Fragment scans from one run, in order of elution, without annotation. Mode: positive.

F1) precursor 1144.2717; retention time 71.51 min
(297.340 | 235)|(582.823 | 209)|(583.717 | 569)|(842.449 | 227)|(891.845 | 297)|(893.097 | 164)|(907.175 | 202)|(985.306 | 203)|(1012.281 | 168)|(1052.309 | 172)|(1084.396 | 163)|(1086.332 | 168)|(1088.376 | 165)|(1126.464 | 999)

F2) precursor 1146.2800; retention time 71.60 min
(538.810 | 382)|(552.841 | 145)|(566.782 | 74)|(580.727 | 120)|(585.759 | 188)|(594.902 | 231)|(608.859 | 999)|(609.725 | 69)|(622.894 | 152)|(892.817 | 73)|(1086.561 | 63)|(1090.163 | 72)|(1110.701 | 72)|(1128.444 | 309)

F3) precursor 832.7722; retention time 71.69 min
(97.100 | 153)|(104.962 | 114)|(108.049 | 136)|(113.036 | 145)|(114.992 | 151)|(184.073 | 999)|(246.760 | 149)|(356.386 | 244)|(463.487 | 151)|(518.793 | 212)|(814.868 | 754)

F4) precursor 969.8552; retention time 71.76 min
(650.885 | 65)|(668.788 | 45)|(910.225 | 133)|(911.222 | 62)|(912.339 | 80)|(913.209 | 37)|(914.210 | 73)|(923.008 | 43)|(933.383 | 57)|(934.282 | 97)|(938.286 | 35)|(951.234 | 388)|(952.309 | 999)|(953.195 | 129)

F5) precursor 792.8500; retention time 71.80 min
(131.872 | 61)|(184.074 | 69)|(203.143 | 179)|(256.021 | 57)|(267.717 | 56)|(299.768 | 60)|(364.829 | 59)|(376.054 | 57)|(548.550 | 57)|(569.974 | 52)|(751.175 | 56)|(755.220 | 59)|(778.509 | 68)|(792.854 | 999)

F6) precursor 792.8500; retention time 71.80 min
(203.247 | 41)|(536.795 | 45)|(564.798 | 43)|(606.876 | 31)|(607.813 | 74)|(719.152 | 91)|(733.041 | 31)|(737.007 | 59)|(740.148 | 86)|(757.046 | 259)|(758.064 | 999)|(759.170 | 44)|(775.012 | 498)|(776.121 | 419)

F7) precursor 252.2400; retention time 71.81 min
(138.171 | 999)|(138.858 | 36)|(152.101 | 20)|(155.178 | 172)

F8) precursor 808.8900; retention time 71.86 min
(535.819 | 31)|(749.741 | 57)|(752.989 | 22)|(753.912 | 116)|(756.091 | 22)|(773.083 | 89)|(774.154 | 153)|(791.048 | 999)|(792.021 | 81)

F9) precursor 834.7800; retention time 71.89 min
(535.745 | 184)|(549.697 | 125)|(550.736 | 80)|(561.758 | 111)|(563.774 | 118)|(566.768 | 87)|(576.742 | 101)|(577.760 | 95)|(589.794 | 118)|(793.112 | 99)|(800.141 | 88)|(816.168 | 244)|(817.081 | 999)|(818.068 | 393)

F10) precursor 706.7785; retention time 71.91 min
(153.156 | 25)|(184.138 | 83)|(648.814 | 25)|(651.005 | 28)|(671.909 | 62)|(688.027 | 100)|(689.050 | 492)|(689.940 | 999)

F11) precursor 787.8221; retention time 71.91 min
(184.146 | 137)|(531.602 | 31)|(728.001 | 71)|(729.078 | 30)|(730.046 | 117)|(731.112 | 26)|(731.993 | 49)|(738.078 | 32)|(746.085 | 63)|(752.167 | 168)|(756.113 | 54)|(769.083 | 184)|(770.054 | 999)|(771.181 | 50)

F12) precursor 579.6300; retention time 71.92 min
(560.849 | 97)|(562.875 | 999)

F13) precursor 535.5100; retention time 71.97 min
(296.331 | 999)

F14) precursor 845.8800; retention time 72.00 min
(184.157 | 47)|(561.791 | 88)|(562.757 | 38)|(591.808 | 43)|(608.902 | 217)|(609.865 | 999)|(610.596 | 61)|(660.861 | 175)|(790.044 | 118)|(810.150 | 95)|(811.176 | 42)|(818.061 | 51)|(828.020 | 741)|(829.083 | 193)

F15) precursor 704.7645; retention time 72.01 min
(184.135 | 95)|(341.382 | 48)|(579.618 | 42)|(644.867 | 39)|(645.741 | 36)|(646.904 | 59)|(668.914 | 77)|(669.925 | 75)|(675.013 | 34)|(686.112 | 183)|(686.997 | 654)|(687.996 | 999)|(688.823 | 42)|(689.940 | 60)

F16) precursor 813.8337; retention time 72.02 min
(184.220 | 65)|(463.716 | 59)|(477.660 | 60)|(505.790 | 61)|(561.796 | 60)|(631.835 | 61)|(645.865 | 76)|(687.920 | 62)|(715.923 | 60)|(754.067 | 63)|(756.074 | 97)|(758.100 | 68)|(778.145 | 103)|(796.096 | 999)

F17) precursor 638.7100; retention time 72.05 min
(352.653 | 70)|(353.678 | 86)|(620.056 | 999)|(621.032 | 115)

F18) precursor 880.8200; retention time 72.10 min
(551.751 | 54)|(552.696 | 133)|(553.712 | 120)|(577.718 | 217)|(578.720 | 786)|(579.715 | 999)|(580.703 | 683)|(581.718 | 691)|(605.764 | 180)|(606.734 | 638)|(607.737 | 744)|(635.823 | 34)|(863.120 | 104)|(864.049 | 229)

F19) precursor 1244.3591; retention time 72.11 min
(352.394 | 42)|(353.397 | 24)|(608.670 | 508)|(609.674 | 984)|(610.677 | 484)|(619.696 | 26)|(636.701 | 473)|(637.706 | 999)|(638.709 | 530)

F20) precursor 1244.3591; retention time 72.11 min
(608.936 | 512)|(609.915 | 889)|(610.889 | 418)|(611.825 | 23)|(636.964 | 521)|(637.959 | 999)|(638.947 | 507)

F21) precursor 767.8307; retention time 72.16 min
(132.138 | 168)|(133.142 | 30)|(324.362 | 39)|(325.366 | 30)|(352.394 | 33)|(353.398 | 36)|(619.695 | 60)|(636.702 | 187)|(637.706 | 999)

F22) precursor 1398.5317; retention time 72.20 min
(506.566 | 29)|(636.701 | 126)|(637.705 | 101)|(762.843 | 831)|(763.846 | 999)

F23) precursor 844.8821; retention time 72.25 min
(184.115 | 59)|(588.825 | 57)|(590.848 | 42)|(602.809 | 40)|(608.912 | 999)|(659.783 | 305)|(785.101 | 42)|(787.197 | 38)|(789.062 | 210)|(809.122 | 41)|(810.187 | 142)|(813.163 | 62)|(827.134 | 615)|(828.139 | 437)

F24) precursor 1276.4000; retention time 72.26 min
(324.363 | 74)|(325.366 | 128)|(326.371 | 42)|(352.393 | 71)|(353.398 | 91)|(354.399 | 33)|(619.696 | 34)|(620.701 | 71)|(621.705 | 43)|(636.700 | 168)|(637.706 | 650)|(638.708 | 999)|(639.712 | 674)|(640.716 | 179)

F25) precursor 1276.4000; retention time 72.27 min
(636.945 | 173)|(637.919 | 664)|(638.915 | 999)|(639.923 | 615)|(640.906 | 180)

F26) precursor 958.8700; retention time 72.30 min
(603.752 | 179)|(604.725 | 221)|(605.718 | 146)|(630.767 | 210)|(631.764 | 242)|(632.767 | 290)|(633.765 | 174)|(657.817 | 295)|(658.808 | 714)|(659.815 | 563)|(660.898 | 164)|(924.114 | 137)|(941.164 | 602)|(942.094 | 999)

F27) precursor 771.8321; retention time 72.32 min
(561.915 | 79)|(603.884 | 84)|(630.790 | 95)|(638.938 | 167)|(639.997 | 328)|(640.937 | 339)|(645.995 | 103)|(687.895 | 143)|(714.016 | 277)|(730.043 | 124)|(736.004 | 68)|(753.035 | 190)|(754.069 | 999)|(755.095 | 91)

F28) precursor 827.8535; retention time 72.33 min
(562.907 | 58)|(575.737 | 48)|(576.607 | 141)|(755.153 | 42)|(769.109 | 51)|(771.121 | 85)|(773.071 | 55)|(774.058 | 46)|(783.244 | 58)|(793.141 | 96)|(797.116 | 47)|(810.208 | 88)|(811.124 | 999)|(812.086 | 64)

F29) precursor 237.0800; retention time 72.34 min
(116.968 | 393)|(134.979 | 44)|(195.036 | 999)|(237.083 | 125)

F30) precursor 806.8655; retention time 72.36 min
(732.165 | 24)|(747.020 | 21)|(754.165 | 60)|(771.392 | 47)|(772.096 | 255)|(773.117 | 30)|(789.199 | 342)|(790.115 | 999)|(790.937 | 22)

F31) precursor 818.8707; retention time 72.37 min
(184.195 | 76)|(519.742 | 850)|(547.829 | 78)|(550.805 | 84)|(633.776 | 186)|(706.063 | 153)|(761.135 | 73)|(763.007 | 280)|(772.082 | 68)|(783.018 | 68)|(784.067 | 140)|(789.129 | 84)|(801.040 | 999)|(802.047 | 531)

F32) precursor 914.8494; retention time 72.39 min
(555.669 | 76)|(629.822 | 444)|(630.738 | 481)|(631.755 | 87)|(632.841 | 87)|(657.814 | 118)|(658.794 | 128)|(855.220 | 85)|(858.164 | 82)|(859.184 | 72)|(879.274 | 73)|(896.168 | 460)|(897.160 | 999)|(898.176 | 299)

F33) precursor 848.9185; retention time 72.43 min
(548.860 | 105)|(549.794 | 361)|(551.828 | 75)|(575.701 | 148)|(577.727 | 266)|(663.855 | 60)|(791.092 | 62)|(793.645 | 149)|(796.207 | 109)|(813.200 | 75)|(814.184 | 491)|(830.488 | 148)|(831.168 | 564)|(832.122 | 999)

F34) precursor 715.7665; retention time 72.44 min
(347.378 | 65)|(474.704 | 70)|(477.727 | 74)|(505.700 | 78)|(533.828 | 74)|(547.866 | 61)|(561.860 | 88)|(589.854 | 78)|(603.874 | 82)|(631.968 | 76)|(645.982 | 67)|(697.038 | 95)|(697.980 | 999)|(698.872 | 63)

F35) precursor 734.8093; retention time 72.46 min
(183.185 | 20)|(716.024 | 46)|(717.094 | 207)|(717.942 | 999)|(718.660 | 33)

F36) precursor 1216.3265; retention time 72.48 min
(296.331 | 52)|(324.363 | 46)|(352.394 | 64)|(353.396 | 33)|(580.639 | 923)|(581.642 | 819)|(590.663 | 20)|(591.661 | 27)|(608.670 | 999)|(609.674 | 931)|(619.691 | 22)|(636.701 | 900)|(637.705 | 947)

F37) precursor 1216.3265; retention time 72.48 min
(580.866 | 836)|(581.858 | 762)|(582.515 | 38)|(608.900 | 978)|(609.917 | 996)|(610.988 | 23)|(636.949 | 992)|(637.936 | 999)|(638.605 | 57)

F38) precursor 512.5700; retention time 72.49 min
(327.322 | 36)|(339.352 | 38)|(354.210 | 39)|(354.821 | 28)|(359.143 | 999)|(360.249 | 21)|(424.730 | 62)|(452.532 | 60)|(456.662 | 50)|(476.431 | 51)|(494.533 | 232)

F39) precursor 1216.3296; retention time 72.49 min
(296.332 | 33)|(324.362 | 25)|(352.393 | 39)|(580.640 | 917)|(590.660 | 24)|(608.670 | 999)|(636.702 | 960)

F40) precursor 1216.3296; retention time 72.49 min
(580.822 | 750)|(581.460 | 30)|(608.855 | 999)|(609.849 | 20)|(636.910 | 973)|(637.761 | 35)

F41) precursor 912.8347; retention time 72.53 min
(589.841 | 77)|(629.767 | 999)|(655.877 | 229)|(852.143 | 62)|(853.107 | 72)|(854.158 | 163)|(855.126 | 185)|(856.099 | 180)|(857.140 | 174)|(870.231 | 68)|(877.403 | 75)|(894.229 | 563)|(895.218 | 925)|(896.143 | 421)

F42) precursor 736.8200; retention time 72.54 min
(181.921 | 142)|(184.074 | 570)|(185.076 | 147)|(270.095 | 115)|(300.328 | 521)|(301.331 | 180)|(338.376 | 245)|(356.389 | 946)|(357.392 | 737)|(358.395 | 289)|(569.289 | 116)|(638.663 | 294)|(680.731 | 999)|(718.815 | 155)

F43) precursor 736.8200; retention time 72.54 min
(338.685 | 31)|(352.808 | 26)|(538.884 | 81)|(582.909 | 53)|(633.059 | 27)|(638.967 | 27)|(648.992 | 32)|(676.906 | 27)|(681.044 | 226)|(681.898 | 24)|(701.876 | 85)|(718.094 | 133)|(719.135 | 354)|(720.007 | 999)

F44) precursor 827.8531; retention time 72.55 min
(295.265 | 33)|(575.642 | 124)|(603.763 | 33)|(768.076 | 41)|(769.973 | 114)|(771.174 | 35)|(772.032 | 52)|(782.132 | 39)|(786.182 | 40)|(792.060 | 112)|(796.100 | 39)|(798.085 | 38)|(810.067 | 999)|(811.043 | 64)

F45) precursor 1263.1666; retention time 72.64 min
(582.843 | 168)|(650.884 | 213)|(652.798 | 889)|(680.882 | 472)|(702.792 | 434)|(703.934 | 178)|(925.488 | 185)|(1022.534 | 226)|(1161.792 | 167)|(1203.599 | 330)|(1205.562 | 481)|(1243.355 | 180)|(1244.877 | 252)|(1245.691 | 999)

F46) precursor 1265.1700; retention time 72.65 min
(625.366 | 91)|(638.817 | 134)|(652.720 | 999)|(653.766 | 219)|(678.728 | 260)|(680.754 | 557)|(683.027 | 64)|(702.877 | 62)|(706.942 | 108)|(708.978 | 83)|(1024.624 | 68)|(1207.592 | 113)|(1246.855 | 128)|(1247.628 | 429)

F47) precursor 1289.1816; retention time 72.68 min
(562.755 | 105)|(638.930 | 170)|(660.665 | 153)|(678.931 | 118)|(680.962 | 177)|(742.105 | 108)|(777.931 | 129)|(866.356 | 109)|(952.096 | 216)|(1038.473 | 118)|(1246.596 | 107)|(1260.411 | 116)|(1272.403 | 999)|(1273.078 | 160)

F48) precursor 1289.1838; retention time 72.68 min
(587.793 | 190)|(598.904 | 206)|(629.802 | 154)|(637.087 | 161)|(638.878 | 250)|(653.045 | 240)|(679.039 | 362)|(680.802 | 479)|(686.921 | 183)|(702.853 | 438)|(709.092 | 198)|(1102.307 | 248)|(1253.471 | 186)|(1271.531 | 999)

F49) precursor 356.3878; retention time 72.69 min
(111.141 | 883)|(114.047 | 683)|(143.035 | 660)|(165.145 | 610)|(245.236 | 999)|(267.866 | 691)|(284.343 | 819)|(293.146 | 520)|(296.279 | 848)|(297.346 | 984)|(298.322 | 815)|(310.378 | 601)|(313.381 | 529)|(315.050 | 747)

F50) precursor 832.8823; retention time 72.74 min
(97.100 | 241)|(106.062 | 176)|(142.123 | 227)|(184.073 | 999)|(229.131 | 177)|(243.174 | 432)|(272.876 | 174)|(297.147 | 200)|(538.591 | 597)|(758.851 | 392)|(791.861 | 286)|(814.864 | 264)

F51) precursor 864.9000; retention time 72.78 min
(565.846 | 166)|(590.871 | 108)|(591.751 | 106)|(596.149 | 111)|(758.053 | 109)|(800.178 | 140)|(807.129 | 258)|(808.151 | 197)|(812.212 | 218)|(814.166 | 102)|(830.224 | 227)|(846.438 | 228)|(847.209 | 999)|(848.107 | 398)

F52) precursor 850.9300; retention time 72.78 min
(95.086 | 627)|(106.916 | 498)|(106.921 | 497)|(109.101 | 724)|(118.003 | 509)|(137.132 | 662)|(143.107 | 737)|(162.976 | 536)|(252.262 | 547)|(260.844 | 658)|(577.522 | 915)|(795.674 | 772)|(797.967 | 502)|(832.839 | 999)

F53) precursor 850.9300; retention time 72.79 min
(551.774 | 60)|(577.676 | 101)|(795.921 | 211)|(815.172 | 102)|(816.107 | 139)|(831.991 | 36)|(833.157 | 999)|(834.104 | 105)

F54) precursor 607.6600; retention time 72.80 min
(588.872 | 168)|(589.960 | 115)|(590.905 | 999)

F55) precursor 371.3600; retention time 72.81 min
(109.147 | 303)|(148.157 | 642)|(150.154 | 608)|(190.237 | 599)|(191.236 | 573)|(192.194 | 281)|(248.254 | 351)|(259.328 | 999)|(329.029 | 808)|(352.863 | 831)

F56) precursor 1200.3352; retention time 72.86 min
(611.755 | 130)|(638.933 | 448)|(639.871 | 327)|(640.861 | 88)|(847.013 | 83)|(1028.305 | 87)|(1050.348 | 72)|(1140.611 | 302)|(1142.303 | 153)|(1154.573 | 159)|(1158.333 | 151)|(1164.626 | 159)|(1182.483 | 999)|(1183.560 | 252)

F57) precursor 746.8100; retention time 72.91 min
(95.085 | 17)|(97.101 | 29)|(109.101 | 19)|(111.117 | 18)|(123.116 | 20)|(184.073 | 505)|(284.296 | 21)|(312.327 | 18)|(340.356 | 43)|(564.644 | 72)|(605.547 | 49)|(728.772 | 43)|(729.791 | 26)|(746.812 | 999)

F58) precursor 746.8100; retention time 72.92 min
(184.156 | 128)|(564.798 | 999)|(605.811 | 647)|(606.796 | 35)|(630.833 | 30)|(687.015 | 47)|(689.003 | 49)|(691.002 | 30)|(711.195 | 85)|(712.008 | 107)|(728.422 | 92)|(729.118 | 896)|(729.987 | 763)|(732.038 | 26)

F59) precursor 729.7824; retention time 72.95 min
(390.389 | 157)|(391.401 | 157)|(477.779 | 118)|(519.810 | 76)|(533.716 | 86)|(575.794 | 69)|(631.948 | 71)|(645.951 | 92)|(659.929 | 83)|(673.864 | 99)|(703.028 | 161)|(710.958 | 73)|(711.981 | 999)|(712.998 | 90)

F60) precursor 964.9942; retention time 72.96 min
(597.782 | 58)|(625.775 | 55)|(679.837 | 89)|(681.890 | 128)|(682.828 | 82)|(707.826 | 126)|(851.837 | 50)|(853.060 | 119)|(908.137 | 540)|(909.122 | 999)|(909.966 | 50)|(946.276 | 140)|(947.276 | 187)|(948.166 | 102)

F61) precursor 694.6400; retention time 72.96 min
(282.316 | 88)|(338.378 | 159)|(339.382 | 150)|(352.394 | 138)|(353.398 | 98)|(356.389 | 999)|(357.392 | 982)|(358.395 | 152)|(675.760 | 124)

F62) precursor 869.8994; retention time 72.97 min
(393.451 | 42)|(407.410 | 35)|(491.740 | 40)|(519.729 | 36)|(782.102 | 45)|(796.190 | 44)|(810.107 | 37)|(812.220 | 82)|(814.166 | 49)|(824.139 | 36)|(834.185 | 121)|(851.255 | 83)|(852.165 | 999)|(853.109 | 54)

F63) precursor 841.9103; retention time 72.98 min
(184.123 | 74)|(673.987 | 35)|(715.861 | 70)|(729.120 | 38)|(758.127 | 42)|(782.019 | 56)|(784.046 | 71)|(785.105 | 44)|(786.023 | 54)|(806.132 | 66)|(810.233 | 42)|(823.132 | 53)|(824.108 | 999)|(825.140 | 94)

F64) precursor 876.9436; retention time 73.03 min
(534.852 | 75)|(536.746 | 83)|(577.039 | 128)|(577.744 | 760)|(603.729 | 322)|(605.855 | 117)|(821.151 | 79)|(824.144 | 155)|(841.302 | 174)|(842.147 | 923)|(845.464 | 69)|(858.249 | 193)|(859.220 | 744)|(860.220 | 999)

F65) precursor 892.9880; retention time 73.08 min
(95.085 | 943)|(106.921 | 365)|(109.101 | 999)|(111.117 | 434)|(123.117 | 702)|(149.062 | 356)|(536.574 | 383)|(567.622 | 577)|(623.688 | 598)|(651.732 | 476)|(836.718 | 722)|(837.728 | 603)|(856.999 | 408)|(874.922 | 658)

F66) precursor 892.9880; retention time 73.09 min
(795.919 | 20)|(838.019 | 37)|(844.236 | 23)|(857.224 | 90)|(858.169 | 101)|(874.265 | 54)|(875.212 | 999)|(876.214 | 54)

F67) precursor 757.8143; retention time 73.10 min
(505.600 | 109)|(516.740 | 88)|(519.741 | 103)|(547.802 | 91)|(561.803 | 78)|(589.856 | 119)|(603.851 | 84)|(631.922 | 100)|(645.718 | 135)|(673.954 | 94)|(687.932 | 106)|(702.021 | 78)|(740.000 | 999)|(740.833 | 113)

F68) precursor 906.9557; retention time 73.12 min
(605.871 | 556)|(606.990 | 178)|(607.808 | 382)|(633.950 | 211)|(635.924 | 188)|(800.239 | 207)|(824.229 | 165)|(842.265 | 425)|(854.194 | 196)|(871.265 | 238)|(872.234 | 345)|(888.315 | 169)|(889.181 | 999)|(890.075 | 458)

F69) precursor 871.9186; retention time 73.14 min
(662.009 | 23)|(788.044 | 28)|(796.174 | 44)|(812.102 | 51)|(814.131 | 62)|(816.138 | 79)|(817.121 | 23)|(826.178 | 21)|(828.148 | 28)|(830.237 | 56)|(836.175 | 213)|(840.207 | 36)|(854.079 | 999)|(855.121 | 81)

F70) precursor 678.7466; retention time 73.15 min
(357.428 | 85)|(520.779 | 169)|(648.941 | 123)|(660.054 | 98)|(660.989 | 999)|(661.862 | 400)

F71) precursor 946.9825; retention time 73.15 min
(549.717 | 158)|(577.703 | 464)|(591.852 | 130)|(603.793 | 148)|(645.832 | 313)|(647.827 | 999)|(661.931 | 154)|(673.864 | 481)|(675.878 | 330)|(691.000 | 115)|(884.192 | 361)|(912.224 | 176)|(929.266 | 364)|(930.205 | 478)

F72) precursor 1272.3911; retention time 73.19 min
(352.394 | 61)|(608.670 | 922)|(636.702 | 771)|(646.722 | 21)|(664.733 | 999)

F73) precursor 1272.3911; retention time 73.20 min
(608.900 | 776)|(609.583 | 52)|(636.950 | 648)|(664.978 | 999)|(666.054 | 25)

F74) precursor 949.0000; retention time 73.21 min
(633.826 | 143)|(647.834 | 999)|(648.864 | 117)|(649.838 | 581)|(664.961 | 81)|(675.937 | 142)|(692.035 | 120)|(886.299 | 149)|(893.065 | 204)|(896.358 | 95)|(914.312 | 343)|(930.302 | 206)|(931.274 | 454)|(932.246 | 337)

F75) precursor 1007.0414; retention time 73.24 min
(113.059 | 36)|(123.117 | 29)|(131.070 | 89)|(184.074 | 39)|(629.521 | 87)|(637.704 | 43)|(665.727 | 28)|(838.721 | 87)|(893.788 | 141)|(894.789 | 999)|(949.849 | 34)|(950.849 | 511)|(988.995 | 27)|(1007.043 | 571)

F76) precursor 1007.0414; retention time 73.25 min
(629.807 | 26)|(637.958 | 24)|(895.028 | 131)|(950.080 | 68)|(951.109 | 999)|(952.112 | 34)|(989.272 | 78)

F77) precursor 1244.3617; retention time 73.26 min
(268.301 | 34)|(296.331 | 156)|(324.363 | 126)|(352.394 | 373)|(356.389 | 46)|(562.629 | 58)|(580.640 | 982)|(590.663 | 43)|(608.670 | 835)|(618.690 | 50)|(636.702 | 817)|(646.723 | 64)|(664.733 | 999)

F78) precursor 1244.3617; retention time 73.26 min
(580.806 | 736)|(581.628 | 22)|(608.858 | 677)|(609.619 | 21)|(636.877 | 745)|(637.665 | 49)|(664.935 | 999)|(665.792 | 31)

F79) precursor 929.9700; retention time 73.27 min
(856.198 | 53)|(869.291 | 39)|(870.157 | 66)|(872.168 | 54)|(873.062 | 306)|(874.127 | 336)|(894.298 | 134)|(895.324 | 57)|(896.275 | 56)|(898.208 | 38)|(902.351 | 46)|(911.206 | 417)|(912.238 | 999)|(913.217 | 480)

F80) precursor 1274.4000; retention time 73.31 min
(608.892 | 460)|(609.875 | 791)|(610.869 | 350)|(636.911 | 82)|(637.926 | 171)|(638.928 | 82)|(664.957 | 474)|(665.956 | 999)|(666.936 | 555)|(667.558 | 27)

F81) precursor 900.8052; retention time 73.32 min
(664.987 | 999)|(882.205 | 49)|(883.217 | 83)

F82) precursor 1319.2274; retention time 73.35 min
(681.852 | 190)|(707.951 | 208)|(708.926 | 957)|(710.061 | 302)|(735.379 | 231)|(737.976 | 271)|(759.898 | 456)|(1110.525 | 526)|(1146.771 | 300)|(1179.668 | 214)|(1260.661 | 456)|(1270.865 | 195)|(1302.564 | 999)|(1303.280 | 193)

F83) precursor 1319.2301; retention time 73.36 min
(639.005 | 344)|(652.827 | 156)|(665.939 | 104)|(667.030 | 375)|(678.929 | 102)|(708.912 | 999)|(710.890 | 140)|(734.948 | 189)|(758.946 | 261)|(1257.741 | 153)|(1259.598 | 156)|(1300.929 | 355)|(1301.836 | 319)|(1302.686 | 105)

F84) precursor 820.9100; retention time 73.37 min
(506.939 | 53)|(507.921 | 83)|(534.946 | 57)|(535.947 | 116)|(562.990 | 152)|(564.000 | 352)|(591.040 | 44)|(592.135 | 116)|(802.352 | 999)|(803.293 | 56)

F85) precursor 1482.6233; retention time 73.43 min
(352.394 | 44)|(506.567 | 49)|(507.569 | 25)|(534.597 | 45)|(562.629 | 130)|(563.632 | 76)|(590.661 | 51)|(591.663 | 34)|(664.732 | 135)|(665.737 | 102)|(800.895 | 65)|(801.898 | 72)|(818.906 | 880)|(819.908 | 999)

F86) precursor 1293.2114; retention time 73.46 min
(652.804 | 83)|(666.878 | 59)|(680.795 | 301)|(682.526 | 87)|(694.865 | 89)|(706.869 | 97)|(708.885 | 999)|(734.693 | 44)|(737.026 | 41)|(1042.224 | 52)|(1082.278 | 33)|(1233.533 | 96)|(1274.851 | 92)|(1275.745 | 225)

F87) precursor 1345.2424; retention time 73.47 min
(638.880 | 164)|(664.994 | 369)|(666.042 | 520)|(667.024 | 318)|(678.997 | 361)|(679.996 | 999)|(681.079 | 591)|(681.981 | 166)|(708.942 | 138)|(734.821 | 182)|(769.003 | 140)|(784.132 | 150)|(1326.963 | 150)|(1327.787 | 549)

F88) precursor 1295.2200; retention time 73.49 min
(680.891 | 144)|(681.909 | 126)|(692.758 | 331)|(694.906 | 292)|(708.891 | 999)|(709.845 | 370)|(710.933 | 256)|(734.882 | 924)|(736.915 | 631)|(1042.006 | 145)|(1043.089 | 152)|(1235.613 | 190)|(1276.873 | 167)|(1277.790 | 409)

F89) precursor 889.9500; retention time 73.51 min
(108.953 | 37)|(155.118 | 51)|(217.122 | 60)|(267.269 | 115)|(295.300 | 49)|(296.307 | 43)|(323.330 | 112)|(324.334 | 43)|(605.638 | 47)|(627.765 | 37)|(652.267 | 49)|(796.652 | 45)|(871.947 | 110)|(889.960 | 999)

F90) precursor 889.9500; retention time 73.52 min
(566.850 | 42)|(590.793 | 44)|(605.009 | 31)|(605.938 | 46)|(623.112 | 37)|(624.024 | 48)|(651.946 | 36)|(832.232 | 46)|(837.221 | 61)|(854.159 | 41)|(855.178 | 343)|(871.351 | 146)|(872.276 | 551)|(873.228 | 999)

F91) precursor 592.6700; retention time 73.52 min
(591.665 | 495)|(591.907 | 5)|(592.298 | 5)|(592.342 | 6)|(592.386 | 6)|(592.430 | 7)|(592.474 | 7)|(592.511 | 6)|(592.675 | 999)|(592.826 | 6)|(592.862 | 6)|(592.909 | 6)|(592.950 | 5)|(592.996 | 5)

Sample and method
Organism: Homo sapiens
MS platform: LTQ Orbitrap Velos
Treatment: icMERS-CoV infection
Time: 12 h
Method: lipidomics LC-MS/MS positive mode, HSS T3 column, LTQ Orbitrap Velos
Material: primary human airway epithelial cells
Data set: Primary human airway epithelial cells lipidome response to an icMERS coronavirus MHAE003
